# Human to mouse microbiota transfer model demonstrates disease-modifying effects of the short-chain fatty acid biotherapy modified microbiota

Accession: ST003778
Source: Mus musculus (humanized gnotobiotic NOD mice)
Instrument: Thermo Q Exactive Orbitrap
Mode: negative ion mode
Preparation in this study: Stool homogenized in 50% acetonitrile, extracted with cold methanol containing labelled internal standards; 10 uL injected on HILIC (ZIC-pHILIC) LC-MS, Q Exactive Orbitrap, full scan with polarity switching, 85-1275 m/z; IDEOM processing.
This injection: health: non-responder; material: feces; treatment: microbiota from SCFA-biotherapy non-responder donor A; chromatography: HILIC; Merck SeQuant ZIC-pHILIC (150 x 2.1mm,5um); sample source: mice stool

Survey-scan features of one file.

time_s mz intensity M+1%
313 410.227 3.6e5 -
313 281.102 3.5e5 -
313 391.103 3.3e5 -
314 259.155 1.6e6 -
314 313.108 1.3e6 -
314 308.113 9.4e5 -
314 329.067 8.2e5 -
314 273.097 6.3e5 -
314 374.124 4.0e5 -
314 323.161 4.0e5 -
314 197.082 3.3e5 -
314 385.114 3.2e5 -
314 309.062 3.1e5 -
315 293.067 2.4e6 -
315 253.072 2.1e6 -
315 115.076 1.4e6 -
315 294.098 1.3e6 -
315 287.057 9.3e5 -
315 301.075 8.9e5 -
315 351.156 6.7e5 -
315 296.114 6.6e5 -
315 549.237 6.3e5 -
315 299.077 6.3e5 -
315 322.142 5.8e5 -
315 290.103 5.6e5 -
315 365.087 5.6e5 -
315 363.072 4.8e5 -
315 355.177 4.4e5 -
315 316.084 4.3e5 -
315 609.145 4.2e5 -
315 169.051 4.1e5 -
315 263.093 4.1e5 -
315 229.108 3.7e5 -
315 243.099 3.4e5 -
315 312.158 3.4e5 -
316 376.104 6.5e5 -
316 215.140 6.5e5 -
316 209.046 5.9e5 -
316 334.094 4.9e5 -
316 167.020 4.7e5 -
316 149.028 3.7e5 -
316 255.052 3.3e5 -
316 259.130 3.2e5 -
317 221.028 1.6e6 -
317 348.109 1.0e6 -
317 379.103 8.3e5 -
317 810.472 7.4e5 -
317 361.093 7.1e5 -
317 225.077 6.5e5 -
317 302.172 6.4e5 -
317 288.088 5.8e5 -
317 169.098 3.3e5 -
318 257.067 1.6e6 -
318 270.097 1.1e6 -
318 318.098 7.7e5 -
318 232.062 7.0e5 -
318 292.083 5.5e5 -
318 216.034 5.1e5 -
318 312.108 4.5e5 -
318 365.196 4.3e5 -
318 359.124 4.0e5 -
319 339.072 1.2e6 -
319 326.124 4.3e5 -
320 375.178 1.0e6 -
320 621.399 3.7e5 -
320 311.126 3.5e5 -
320 153.019 3.1e5 -
321 481.317 4.3e5 -
321 262.072 4.2e5 -
321 215.093 3.6e5 -
321 434.146 3.1e5 -
322 138.056 7.3e5 -
322 149.061 4.8e5 -
323 311.077 1.2e6 -
323 195.030 7.3e5 -
323 322.093 6.1e5 -
323 458.275 5.7e5 -
323 767.457 4.7e5 -
323 342.167 4.3e5 -
323 159.103 4.0e5 -
323 389.192 3.7e5 -
323 345.167 3.6e5 -
323 547.279 3.2e5 -
323 224.093 1.9e6 -
323 228.132 7.1e5 -
323 202.073 4.4e5 -
323 268.119 4.3e5 -
323 397.113 4.3e5 -
323 364.187 4.1e5 -
323 235.082 4.0e5 -
323 375.201 3.1e5 -
323 301.092 3.1e5 -
323 204.069 3.0e5 -
323 357.214 2.9e5 -
324 129.056 2.5e6 -
324 256.065 1.8e6 -
324 228.088 6.3e5 -
324 261.135 4.4e5 -
324 180.067 4.1e5 -
324 363.180 4.1e5 -
324 369.192 3.7e5 -
324 183.066 3.6e5 -
324 172.098 3.5e5 -
325 254.103 2.0e6 -
325 301.057 5.7e5 -
325 214.072 4.6e5 -
325 226.108 4.5e5 -
325 322.143 4.1e5 -
325 172.111 3.9e5 -
326 285.061 1.1e6 -
326 293.151 1.0e6 -
326 238.072 9.2e5 -
326 208.062 6.6e5 -
326 193.051 5.6e5 -
326 322.129 4.8e5 -
326 353.088 4.8e5 -
326 394.114 4.5e5 -
326 194.046 4.0e5 -
326 310.143 3.1e5 -
326 340.139 2.8e5 -
327 378.119 1.3e6 -
327 240.088 7.9e5 -
327 346.093 4.8e5 -
327 315.072 3.4e5 -
327 231.087 3.3e5 -
327 301.164 3.2e5 -
327 233.103 2.9e5 -
327 393.287 2.8e5 -
327 267.123 2.8e5 -
327 131.076 2.7e5 -
327 316.084 2.7e5 -
328 250.072 1.5e6 -
328 392.135 5.7e5 -
328 243.051 5.6e5 -
328 254.067 4.8e5 -
328 195.067 4.4e5 -
328 153.056 4.3e5 -
328 283.118 4.3e5 -
328 354.119 3.9e5 -
328 342.116 3.7e5 -
328 344.114 3.6e5 -
328 317.068 3.6e5 -
328 272.114 3.2e5 -
328 385.114 3.0e5 -
329 179.035 1.8e6 -
329 237.040 1.7e6 -
329 244.083 1.1e6 -
329 215.129 7.6e5 -
329 195.588 4.2e5 -
329 207.012 4.1e5 -
329 549.238 4.0e5 -
329 127.076 3.9e5 -
329 435.176 3.6e5 -
329 326.124 3.5e5 -
329 235.109 3.4e5 -
329 233.046 3.3e5 -
329 377.217 2.9e5 -
329 186.114 2.9e5 -
330 341.087 9.3e5 -
330 297.098 7.8e5 -
330 257.139 6.3e5 -
330 271.118 6.1e5 -
330 335.126 3.9e5 -
330 340.104 3.5e5 -
330 218.047 2.9e5 -
330 113.061 2.7e5 -
330 380.181 2.5e5 -
331 288.190 9.8e5 -
331 260.114 7.4e5 -
331 327.107 3.6e5 -
331 301.093 3.6e5 -
331 202.018 3.4e5 -
331 359.125 3.2e5 -
331 392.181 3.1e5 -
332 186.077 1.2e6 -
332 223.109 3.6e5 -
332 331.120 3.5e5 -
332 363.072 3.3e5 -
332 213.088 2.8e5 -
332 283.062 2.5e5 -
332 243.160 2.5e5 -
333 472.351 3.2e5 -
333 376.153 3.0e5 -
333 298.116 2.9e5 -
333 247.155 2.8e5 -
333 251.076 2.2e5 -
333 241.108 4.5e5 -
333 308.077 3.9e5 -
333 361.162 3.5e5 -
333 141.056 3.2e5 -
333 90.971 3.2e5 -
333 169.087 2.4e5 -
334 313.093 5.5e5 -
334 224.056 3.7e5 -
334 490.361 3.7e5 -
334 161.046 3.2e5 -
335 213.077 6.9e5 -
335 121.058 4.2e5 -
335 351.156 3.2e5 -
335 344.113 3.1e5 -
